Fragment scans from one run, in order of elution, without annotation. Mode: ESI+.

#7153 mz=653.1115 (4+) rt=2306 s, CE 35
575.4434 4
594.2353 25
612.0916 69
679.2899 26
749.3828 26
792.1246 96
815.7885 100
1958.5038 6
1978.0021 5
1987.8079 4

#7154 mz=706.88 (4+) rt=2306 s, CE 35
623.9086 23
634.1247 32
647.7467 29
665.6358 57
750.8245 42
820.8271 32
863.5278 90
887.2239 100
1996.7115 23
1999.8914 25

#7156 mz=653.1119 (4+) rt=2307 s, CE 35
575.4416 4
594.1997 20
612.0469 79
679.2818 30
749.3484 25
792.0058 84
815.7231 100
1897.9291 4
1938.4773 4
1993.7418 10

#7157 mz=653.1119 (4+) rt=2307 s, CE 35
594.3345 21
612.0830 75
679.3282 35
749.4417 24
792.2022 89
815.8505 100
1953.1565 14
1967.7249 5
1976.4910 12
1988.6077 4

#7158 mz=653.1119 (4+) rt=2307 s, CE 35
594.1257 18
611.9793 65
679.2091 28
749.2274 31
791.8824 100
815.6099 89
1965.3167 10
1985.8304 7
1997.3339 28
1998.9573 13

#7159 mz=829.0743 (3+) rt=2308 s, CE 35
493.4856 29
685.2698 33
694.1106 32
733.7377 33
751.1817 37
817.9691 32
985.5252 89
1099.5947 100
1100.5293 35
1957.3815 33

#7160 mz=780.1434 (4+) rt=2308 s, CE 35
717.3462 51
747.3063 56
749.5516 34
890.8205 24
924.4357 20
962.1636 100
1890.7855 34
1963.3362 22
1984.4127 31
1985.2184 32

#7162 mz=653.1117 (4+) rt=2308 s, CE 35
575.3464 7
594.2631 30
612.0936 84
679.4066 33
749.4890 29
792.1072 94
809.9288 4
815.8266 100
1921.1334 12
1982.7885 7

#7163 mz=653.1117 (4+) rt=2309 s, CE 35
594.1675 25
611.9404 67
679.1761 22
749.2897 26
791.9084 83
815.6138 100
1946.2987 8
1965.1696 7
1968.5177 12
1986.2084 6

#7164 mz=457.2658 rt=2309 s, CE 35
231.1231 47
280.0913 5
307.9334 5
393.0923 15
421.2303 24
439.1754 100

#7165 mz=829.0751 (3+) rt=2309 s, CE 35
733.7564 18
751.1822 19
817.2719 19
985.4868 42
1099.4508 51
1100.6851 19
1928.7322 37
1974.8207 27
1991.3523 16
1996.6980 100

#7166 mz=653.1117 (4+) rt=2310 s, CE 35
594.3708 21
612.1441 71
679.4678 24
749.6719 23
792.0692 62
792.6909 25
815.9296 100
1913.0013 9
1953.1810 31
1979.7843 10

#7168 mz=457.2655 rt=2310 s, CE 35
231.1461 42
280.0991 5
308.0813 8
393.1587 17
421.1799 23
439.1548 100

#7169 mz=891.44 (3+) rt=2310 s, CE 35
733.8842 34
778.3706 44
779.0471 28
787.0984 45
844.1325 60
985.5202 72
986.5396 35
1099.5688 100
1100.5913 36
1933.4740 86

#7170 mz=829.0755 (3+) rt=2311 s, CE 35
685.2811 17
694.0393 19
733.5112 12
817.4223 14
985.5989 27
1099.4829 48
1107.8708 17
1878.6595 16
1966.5638 100
1967.9723 81

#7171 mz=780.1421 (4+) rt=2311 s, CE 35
717.3950 16
746.9720 48
749.6192 100
890.4794 13
899.1386 31
924.4731 14
962.0871 36
1953.3844 9
1976.1178 30
1999.3074 11

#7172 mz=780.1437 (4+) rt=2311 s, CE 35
717.4373 20
746.4360 7
747.1870 42
749.7015 100
890.8040 16
899.2169 22
924.7049 14
962.3026 56
1981.3971 40
1983.5358 13

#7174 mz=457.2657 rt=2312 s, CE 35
231.1639 39
279.9064 7
307.9238 7
393.1467 13
421.1612 21
439.2862 100

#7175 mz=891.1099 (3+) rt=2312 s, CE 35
778.7093 37
787.1219 44
835.5983 38
844.0737 40
985.5388 67
1099.6201 100
1100.6228 37
1938.5402 83
1957.2626 46
1958.5050 48

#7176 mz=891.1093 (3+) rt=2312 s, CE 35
778.5566 43
786.9627 40
844.1229 48
985.5791 70
1099.5830 100
1921.1949 30
1937.4205 39
1948.7458 61
1972.0829 39
1994.2122 36

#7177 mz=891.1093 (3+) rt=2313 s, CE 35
705.2101 30
778.5665 51
787.2145 44
844.1985 45
985.5273 71
1099.5642 85
1100.5828 45
1200.9158 29
1942.5642 24
1983.9988 100

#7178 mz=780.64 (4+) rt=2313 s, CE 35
717.4128 12
747.2747 31
749.5893 100
853.9751 8
890.9295 8
899.0904 23
924.5682 8
962.2642 26
1923.6737 14
1962.6306 10

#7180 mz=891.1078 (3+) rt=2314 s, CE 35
705.0697 16
778.5710 27
787.0701 31
843.9240 22
985.5366 36
1099.5665 56
1100.7244 19
1200.5568 15
1943.2811 100
1986.1085 17

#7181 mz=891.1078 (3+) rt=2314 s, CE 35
778.3397 27
787.1282 50
835.4363 34
844.0916 41
985.5686 75
1099.6265 100
1200.7231 43
1987.3715 49
1991.9130 30
1994.9559 69

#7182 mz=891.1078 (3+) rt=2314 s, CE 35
705.2045 26
778.3403 39
786.8736 23
787.5905 24
826.7486 22
844.1825 37
985.5347 65
986.5475 25
1099.6093 100
1100.5546 45

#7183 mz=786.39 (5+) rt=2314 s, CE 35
756.9822 47
760.4942 100
767.0762 47
770.7968 51
775.5436 71
835.5485 85
867.9373 61
900.0012 73
919.3879 81
928.5562 53

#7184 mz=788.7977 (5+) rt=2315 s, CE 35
763.3503 97
770.0673 29
773.6229 27
839.0938 64
871.4118 90
903.3813 44
919.4321 100
928.3414 50
953.9793 26
1983.9290 26

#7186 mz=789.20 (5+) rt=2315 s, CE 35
763.4099 94
778.3242 36
839.1594 55
871.5980 81
903.4595 68
919.4863 100
928.2558 47
932.3267 40
1936.6036 33
1990.5729 44

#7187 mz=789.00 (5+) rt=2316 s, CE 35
759.8223 25
763.3203 100
770.1220 29
773.5874 39
778.4067 24
839.0372 41
871.3204 66
903.3565 53
919.3254 72
928.3170 46

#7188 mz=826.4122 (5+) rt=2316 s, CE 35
770.4095 24
801.1930 86
807.2744 48
807.9462 37
816.1194 35
853.2814 34
886.1839 100
918.5286 78
950.5329 31
1963.8567 81

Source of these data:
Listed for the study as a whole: food metagenome, blank sample
MS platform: LTQ-FT (Thermo Fisher Scientific)
Sample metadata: food: Pork hum; organism: food metagenome
Dataset: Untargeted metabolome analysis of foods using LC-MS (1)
